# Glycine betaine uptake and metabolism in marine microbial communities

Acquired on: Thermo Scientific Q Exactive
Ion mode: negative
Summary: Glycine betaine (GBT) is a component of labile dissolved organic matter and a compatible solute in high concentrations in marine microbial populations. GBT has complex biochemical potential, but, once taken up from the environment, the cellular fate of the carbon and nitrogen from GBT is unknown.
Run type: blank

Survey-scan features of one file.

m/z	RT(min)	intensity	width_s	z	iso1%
61.0093	17.48	1.5e5	18	-	-
232.9239	17.50	1.3e5	8	-	-
60.9735	17.51	1.5e5	15	-	-
165.0187	17.51	1.4e5	23	-	-
61.0269	17.53	3.3e5	22	-	-
61.9983	17.53	2.2e5	6	-	-
108.0192	17.54	2.7e5	20	-	-
99.0189	17.54	2.3e5	27	-	-
257.9213	17.54	1.6e5	13	-	-
146.0715	17.57	1.6e5	7	-	-
171.1384	17.59	8.7e4	6	-	-
63.9995	17.61	1.7e5	18	-	-
249.9703	17.61	1.4e5	31	-	-
146.0237	17.64	9.5e4	7	-	-
88.0028	17.65	1.6e5	11	-	-
100.0393	17.65	9.4e4	13	-	-
129.0911	17.67	1.2e5	17	-	-
80.0106	17.67	1.0e5	9	-	-
162.9594	17.68	7.0e4	9	-	-
61.0271	17.70	3.7e5	9	-	-
73.0283	17.70	2.5e5	91	-	-
101.0596	17.70	2.3e5	156	-	-
147.0668	17.70	2.3e5	15	-	-
114.0185	17.70	2.1e5	21	-	-
60.9783	17.70	2.1e5	35	-	-
72.0079	17.70	1.5e5	5	-	-
203.9286	17.70	1.3e5	17	-	-
101.0345	17.70	1.0e5	5	-	-
245.9138	17.72	1.9e5	37	-	-
93.0082	17.75	1.7e5	14	-	-
137.0347	17.75	1.6e5	19	-	-
94.9794	17.79	6.0e5	61	-	-
135.9442	17.79	2.2e5	103	-	-
171.1384	17.79	1.5e5	25	-	-
125.0346	17.81	2.2e5	20	-	-
61.0092	17.81	1.8e5	21	-	-
92.0494	17.81	1.7e5	22	-	-
130.0401	17.83	5.2e5	7	-	-
121.0509	17.83	4.9e5	7	-	-
131.0354	17.83	4.4e5	7	-	-
105.0447	17.83	3.6e5	8	-	-
100.0393	17.83	1.1e5	5	-	-
60.9667	17.84	5.4e5	7	-	-
162.0666	17.84	2.4e5	12	-	-
119.0241	17.84	1.9e5	12	-	-
253.9027	17.84	1.6e5	15	-	-
148.9610	17.86	4.9e5	174	-	-
198.9557	17.87	1.3e5	24	-	-
89.0232	17.87	1.1e5	7	-	-
338.8962	17.87	1.0e5	13	-	-
61.0359	17.89	2.8e5	14	-	-
61.0058	17.89	2.0e5	23	-	-
60.9795	17.90	2.5e5	13	-	-
80.0105	17.90	1.5e5	6	-	-
157.0117	17.90	1.0e5	17	-	-
339.9045	17.92	1.3e5	5	-	-
198.0780	17.97	1.5e5	21	-	-
232.9241	17.97	1.5e5	15	-	-
101.0233	17.97	1.5e5	43	-	-
174.9736	17.97	1.4e5	26	-	-
60.8695	17.98	5.3e5	10	-	-
249.9704	17.98	1.2e5	10	-	-
90.0086	18.01	4.8e5	7	-	-
223.9251	18.01	1.7e5	5	-	-
72.0079	18.01	1.4e5	12	-	-
274.9095	18.03	1.2e5	6	-	-
230.9672	18.03	9.2e4	9	-	-
131.0354	18.05	5.6e5	12	-	-
134.0351	18.05	4.8e5	10	-	-
159.0669	18.05	4.8e5	9	-	-
157.0512	18.05	4.6e5	11	-	-
61.0167	18.05	4.4e5	11	-	-
107.0433	18.05	4.2e5	11	-	-
107.0240	18.05	4.0e5	11	-	-
82.0399	18.05	3.8e5	8	-	-
147.0667	18.05	3.6e5	5	-	-
121.0397	18.05	2.2e5	10	-	-
93.0083	18.05	2.2e5	8	-	-
177.0775	18.05	2.1e5	7	-	-
202.0731	18.05	2.1e5	10	-	-
173.0826	18.05	1.9e5	8	-	-
216.0889	18.05	1.9e5	8	-	-
137.0347	18.05	1.9e5	8	-	-
172.0622	18.05	1.8e5	17	-	-
161.0461	18.05	1.6e5	7	-	-
144.0558	18.05	1.6e5	10	-	-
173.0462	18.05	1.3e5	9	-	-
236.9149	18.06	2.0e5	14	-	-
245.9139	18.06	1.7e5	9	-	-
92.0243	18.08	6.1e5	8	-	-
163.0618	18.09	6.2e5	9	-	-
187.0621	18.09	1.5e5	8	-	-
146.0715	18.09	1.5e5	12	-	-
139.0504	18.09	1.4e5	6	-	-
100.0393	18.09	1.1e5	6	-	-
280.9059	18.11	2.3e5	22	-	-
61.9987	18.12	2.0e5	11	-	-
87.0188	18.12	1.5e5	23	-	-
117.0185	18.14	8.1e4	9	-	-
222.9298	18.16	1.1e5	8	-	-
232.9243	18.19	1.4e5	13	-	-
61.0030	18.20	2.8e5	23	-	-
61.0095	18.22	1.5e5	5	-	-
112.9845	18.22	1.1e5	6	-	-
203.9285	18.23	1.9e5	29	-	-
137.0348	18.23	1.4e5	16	-	-
249.9703	18.23	1.3e5	8	-	-
105.9348	18.25	1.4e5	58	-	-
338.8964	18.27	1.7e5	8	-	-
122.0349	18.30	3.8e5	14	-	-
66.0086	18.30	3.8e5	4	-	-
206.9521	18.30	2.6e5	117	-	-
99.0189	18.30	2.3e5	7	-	-
227.9936	18.30	2.3e5	57	-	-
93.0082	18.30	2.2e5	7	-	-
138.0663	18.30	2.2e5	15	-	-
125.0346	18.30	1.9e5	25	-	-
90.0086	18.30	1.8e5	7	-	-
114.0185	18.30	1.6e5	7	-	-
98.9656	18.31	1.1e5	8	-	-
160.0508	18.33	1.4e5	7	-	-
61.0048	18.36	2.3e5	15	-	-
253.9027	18.38	2.1e5	19	-	-
88.0028	18.38	1.5e5	28	-	-
174.9736	18.38	1.0e5	8	-	-
173.0825	18.39	1.5e5	8	-	-
141.0005	18.42	9.8e4	13	-	-
202.0731	18.45	1.5e5	10	-	-
60.9566	18.47	3.7e5	24	-	-
210.0591	18.48	2.3e5	34	-	-
61.9984	18.48	1.8e5	6	-	-
87.0188	18.48	1.6e5	23	-	-
80.0105	18.48	1.4e5	15	-	-
232.9241	18.50	1.7e5	24	-	-
248.9223	18.50	1.6e5	24	-	-
129.0912	18.50	9.8e4	5	-	-
100.0393	18.52	1.4e5	35	-	-
171.1384	18.53	1.2e5	8	-	-
115.0390	18.55	2.3e5	90	-	-
121.0396	18.55	2.0e5	18	-	-
63.9995	18.55	1.3e5	6	-	-
113.0346	18.55	1.0e5	6	-	-
65.0134	18.56	6.2e5	8	-	-
136.0507	18.56	5.9e5	8	-	-
163.0617	18.56	4.9e5	9	-	-
122.0349	18.56	4.2e5	8	-	-
134.0350	18.56	3.8e5	9	-	-
147.0668	18.56	2.4e5	24	-	-
65.9972	18.56	2.3e5	6	-	-
108.0192	18.56	2.3e5	8	-	-
149.0460	18.56	2.0e5	8	-	-
146.0351	18.56	1.6e5	14	-	-
173.0463	18.56	1.6e5	7	-	-
198.0781	18.56	1.5e5	15	-	-
172.0622	18.56	1.5e5	14	-	-
84.0079	18.56	1.5e5	29	-	-
202.0730	18.56	1.4e5	8	-	-
89.0232	18.56	1.3e5	22	-	-
266.9088	18.56	9.6e4	7	-	-
93.0083	18.58	1.6e5	6	-	-
119.0241	18.58	1.5e5	24	-	-
191.0569	18.58	1.1e5	6	-	-
111.0553	18.59	2.2e5	9	-	-
203.9285	18.59	1.8e5	7	-	-
190.0731	18.59	1.6e5	6	-	-
152.0457	18.59	1.0e5	13	-	-
90.0086	18.63	1.9e5	13	-	-
146.0715	18.63	1.6e5	6	-	-
101.0233	18.63	1.4e5	28	-	-
236.9148	18.63	1.3e5	26	-	-
166.0615	18.63	1.2e5	8	-	-
338.8959	18.63	1.0e5	6	-	-
177.0775	18.64	1.7e5	24	-	-
173.0826	18.64	1.6e5	24	-	-
112.9981	18.66	1.6e5	8	-	-
144.0558	18.66	1.5e5	17	-	-
165.0187	18.66	1.5e5	19	-	-
174.9738	18.66	1.1e5	15	-	-
94.9794	18.67	5.6e5	188	-	-
61.0268	18.69	3.0e5	9	-	-
105.9348	18.74	1.6e5	17	-	-
245.9140	18.74	1.5e5	16	-	-
82.0398	18.75	3.0e5	18	-	-
222.9147	18.75	1.9e5	28	-	-
190.0726	18.75	9.3e4	5	-	-
166.0535	18.75	8.6e4	8	-	-
60.9568	18.77	3.3e5	12	-	-
166.0616	18.77	1.7e5	5	-	-
222.9296	18.77	1.1e5	8	-	-
135.0554	18.77	9.1e4	5	-	-
160.0509	18.78	1.9e5	18	-	-
140.0456	18.81	1.1e5	9	-	-
198.9558	18.85	1.2e5	8	-	-
129.0911	18.85	9.6e4	21	-	-
132.9834	18.86	5.3e5	25	-	-
148.9611	18.86	5.0e5	169	-	-
137.0346	18.86	1.9e5	11	-	-
214.9335	18.86	1.7e5	10	-	-
65.0134	18.88	5.9e5	7	-	-
121.0509	18.88	5.3e5	13	-	-
171.0669	18.88	5.3e5	5	-	-
122.0349	18.88	5.0e5	5	-	-
92.0242	18.88	5.0e5	5	-	-
108.0192	18.88	2.7e5	13	-	-
187.0620	18.88	2.3e5	31	-	-
202.0731	18.88	2.2e5	27	-	-
144.0558	18.88	1.9e5	16	-	-
119.0241	18.88	1.8e5	27	-	-
63.9995	18.88	1.8e5	11	-	-
146.0715	18.88	1.7e5	13	-	-
60.8696	18.89	5.0e5	11	-	-
257.9213	18.89	1.2e5	10	-	-
61.0103	18.96	1.7e5	8	-	-
165.0186	18.96	1.0e5	8	-	-
210.0783	18.96	9.7e4	8	-	-
285.9067	18.97	1.6e5	6	-	-
88.0028	18.97	1.2e5	16	-	-
227.9906	19.00	2.1e5	5	-	-
87.0189	19.02	1.0e5	8	-	-
304.9206	19.03	8.6e4	11	-	-
61.0053	19.05	3.1e5	24	-	-
274.9220	19.07	7.5e4	8	-	-
133.0398	19.08	2.2e5	24	-	-
190.0729	19.08	1.7e5	13	-	-
266.4111	19.08	1.2e5	17	-	-
107.0240	19.10	3.3e5	13	-	-
66.0086	19.11	3.4e5	31	-	-
65.9972	19.11	2.6e5	17	-	-
96.0080	19.11	1.6e5	7	-	-
94.0286	19.11	1.6e5	17	-	-
130.0401	19.14	4.7e5	10	-	-
175.0618	19.14	3.6e5	8	-	-
95.0240	19.14	3.3e5	8	-	-
123.0554	19.14	3.2e5	20	-	-
138.0663	19.14	2.3e5	16	-	-
160.0508	19.14	2.1e5	10	-	-
164.0457	19.14	2.0e5	16	-	-
216.0888	19.14	2.0e5	5	-	-
111.0189	19.14	1.9e5	16	-	-
152.0457	19.14	1.6e5	25	-	-
117.0185	19.14	1.5e5	16	-	-
245.9138	19.14	1.3e5	11	-	-
140.0457	19.14	1.3e5	16	-	-
135.0554	19.14	1.1e5	10	-	-
185.0825	19.14	9.9e4	12	-	-
118.0400	19.16	5.0e5	10	-	-
122.0349	19.16	5.0e5	8	-	-
157.0512	19.16	4.9e5	7	-	-
90.0086	19.16	2.6e5	13	-	-
177.0775	19.16	2.4e5	12	-	-
93.0083	19.16	2.2e5	19	-	-
149.0460	19.16	2.1e5	19	-	-
198.0781	19.16	1.6e5	28	-	-
173.0462	19.16	1.6e5	20	-	-
166.0615	19.16	1.4e5	8	-	-
161.0461	19.16	1.4e5	24	-	-
201.0778	19.16	1.4e5	21	-	-
61.0269	19.18	3.6e5	15	-	-
198.9556	19.18	1.5e5	7	-	-
214.0807	19.19	2.3e5	27	-	-
72.0079	19.19	2.1e5	8	-	-
116.0244	19.19	2.0e5	17	-	-
146.0715	19.19	1.6e5	19	-	-
146.0351	19.19	1.6e5	23	-	-
138.0188	19.19	1.5e5	14	-	-
165.0188	19.19	1.1e5	4	-	-
248.9225	19.21	1.9e5	8	-	-
232.9242	19.21	1.4e5	8	-	-
222.9295	19.21	1.2e5	12	-	-
172.0622	19.24	1.5e5	29	-	-
227.9908	19.25	2.3e5	24	-	-
100.0394	19.25	1.1e5	6	-	-
188.9539	19.27	2.4e5	77	-	-
60.9567	19.29	3.5e5	39	-	-
198.0784	19.29	1.8e5	7	-	-
63.9995	19.29	1.5e5	22	-	-
216.0889	19.29	1.2e5	8	-	-
61.0268	19.30	3.5e5	12	-	-
203.9286	19.30	1.6e5	18	-	-
132.9834	19.32	5.5e5	106	-	-
173.9769	19.33	1.1e5	6	-	-
61.0175	19.35	2.1e5	8	-	-
61.0359	19.38	3.3e5	87	-	-
257.9213	19.41	1.8e5	8	-	-
265.9104	19.44	2.3e5	5	-	-
61.9983	19.47	2.0e5	20	-	-
61.0169	19.49	5.1e5	12	-	-
173.9770	19.49	1.1e5	6	-	-
61.0071	19.50	2.3e5	14	-	-
214.9335	19.50	1.9e5	65	-	-
192.9719	19.50	1.2e5	8	-	-
80.0106	19.52	1.6e5	67	-	-
60.9765	19.52	1.5e5	5	-	-
160.0509	19.55	2.4e5	8	-	-
133.0397	19.55	1.8e5	8	-	-
119.0240	19.55	1.6e5	9	-	-
66.0086	19.57	5.7e5	6	-	-
149.0460	19.57	2.8e5	6	-	-
90.0086	19.57	2.3e5	12	-	-
187.0619	19.57	2.0e5	11	-	-
166.0616	19.57	1.3e5	8	-	-
96.0080	19.58	1.1e5	6	-	-
186.0780	19.65	3.6e5	15	-	-
190.0730	19.65	1.9e5	17	-	-
286.8888	19.65	1.6e5	7	-	-
172.0622	19.65	1.5e5	22	-	-
198.0781	19.66	2.1e5	14	-	-
173.0825	19.66	1.9e5	7	-	-
82.0286	19.68	4.5e5	9	-	-
272.9245	19.68	2.3e5	60	-	-
232.9240	19.68	1.9e5	22	-	-
213.0727	19.68	1.8e5	12	-	-
245.9140	19.68	1.5e5	59	-	-
294.9054	19.68	1.2e5	8	-	-
138.0663	19.69	1.9e5	23	-	-
152.0457	19.69	1.5e5	34	-	-
138.0187	19.69	1.3e5	6	-	-
61.0271	19.71	3.5e5	32	-	-
248.9220	19.71	1.7e5	5	-	-
253.9028	19.71	1.6e5	9	-	-
87.0188	19.71	1.5e5	40	-	-
150.0300	19.71	1.0e5	13	-	-
172.9762	19.72	3.0e5	53	-	-
127.0502	19.72	1.1e5	6	-	-
60.9740	19.74	1.7e5	10	-	-
136.0506	19.76	5.5e5	17	-	-
171.0670	19.76	4.5e5	4	-	-
159.0669	19.76	3.8e5	9	-	-
144.0558	19.76	2.2e5	10	-	-
173.0462	19.76	2.0e5	14	-	-
76.0028	19.76	1.5e5	6	-	-
133.0397	19.76	1.5e5	6	-	-
162.9592	19.76	9.2e4	11	-	-
99.0188	19.77	2.3e5	10	-	-
161.0461	19.77	1.8e5	7	-	-
256.9468	19.83	1.5e5	70	-	-
117.0182	19.83	1.5e5	10	-	-
165.0187	19.83	1.3e5	62	-	-
60.9668	19.87	6.0e5	6	-	-
244.9034	19.87	1.7e5	22	-	-
89.0232	19.87	1.2e5	7	-	-
93.0082	19.90	2.4e5	7	-	-
134.0714	19.90	1.5e5	12	-	-
202.0731	19.90	1.3e5	9	-	-
157.0116	19.90	1.1e5	6	-	-
100.0393	19.90	1.0e5	14	-	-
61.0022	19.91	3.9e5	8	-	-
98.9657	19.91	1.1e5	9	-	-
266.9092	19.93	1.3e5	7	-	-
111.0189	19.94	1.9e5	10	-	-
110.0431	19.94	1.5e5	8	-	-
346.8767	19.94	1.4e5	5	-	-
60.9567	19.96	4.0e5	59	-	-
60.9726	19.96	1.6e5	8	-	-
338.8965	19.96	1.5e5	7	-	-
139.0502	19.96	9.3e4	8	-	-
66.0086	19.98	5.5e5	11	-	-
107.0240	19.98	3.6e5	9	-	-
166.0616	19.98	1.4e5	12	-	-
84.0191	19.98	1.1e5	13	-	-
129.0911	19.98	9.9e4	8	-	-
134.9809	19.99	1.9e5	30	-	-
105.9348	19.99	1.2e5	16	-	-
150.0301	19.99	1.2e5	8	-	-
190.0730	19.99	1.2e5	13	-	-
236.9147	20.01	1.1e5	7	-	-
286.8889	20.04	1.7e5	25	-	-
96.0080	20.04	1.7e5	19	-	-
61.0269	20.07	3.1e5	44	-	-
146.0715	20.07	1.9e5	23	-	-
166.0536	20.07	1.1e5	8	-	-
100.0028	20.09	8.3e4	9	-	-
157.0115	20.10	1.4e5	12	-	-
248.9225	20.12	1.5e5	23	-	-
100.0393	20.13	1.4e5	9	-	-
174.9737	20.16	1.2e5	12	-	-
60.9783	20.18	2.5e5	45	-	-
61.0074	20.18	1.5e5	12	-	-
166.9568	20.18	7.9e4	10	-	-
198.0781	20.20	1.9e5	8	-	-
133.0397	20.20	1.8e5	24	-	-
227.9918	20.21	2.4e5	66	-	-
60.9737	20.24	2.1e5	18	-	-
162.9593	20.24	1.2e5	8	-	-
88.0392	20.24	1.2e5	7	-	-
322.9188	20.26	1.1e5	15	-	-
144.0558	20.27	1.7e5	20	-	-
63.9995	20.27	1.5e5	24	-	-
216.0888	20.29	1.8e5	7	-	-
253.9027	20.32	2.5e5	42	-	-
117.0184	20.32	1.3e5	14	-	-
61.0275	20.35	2.5e5	9	-	-
203.9285	20.35	1.2e5	14	-	-
122.9664	20.35	9.3e4	4	-	-
248.9225	20.37	1.7e5	8	-	-
98.0236	20.38	6.3e5	10	-	-
108.0192	20.38	6.0e5	4	-	-
65.9972	20.38	6.0e5	5	-	-
110.0349	20.38	5.8e5	4	-	-
124.0506	20.38	5.8e5	6	-	-
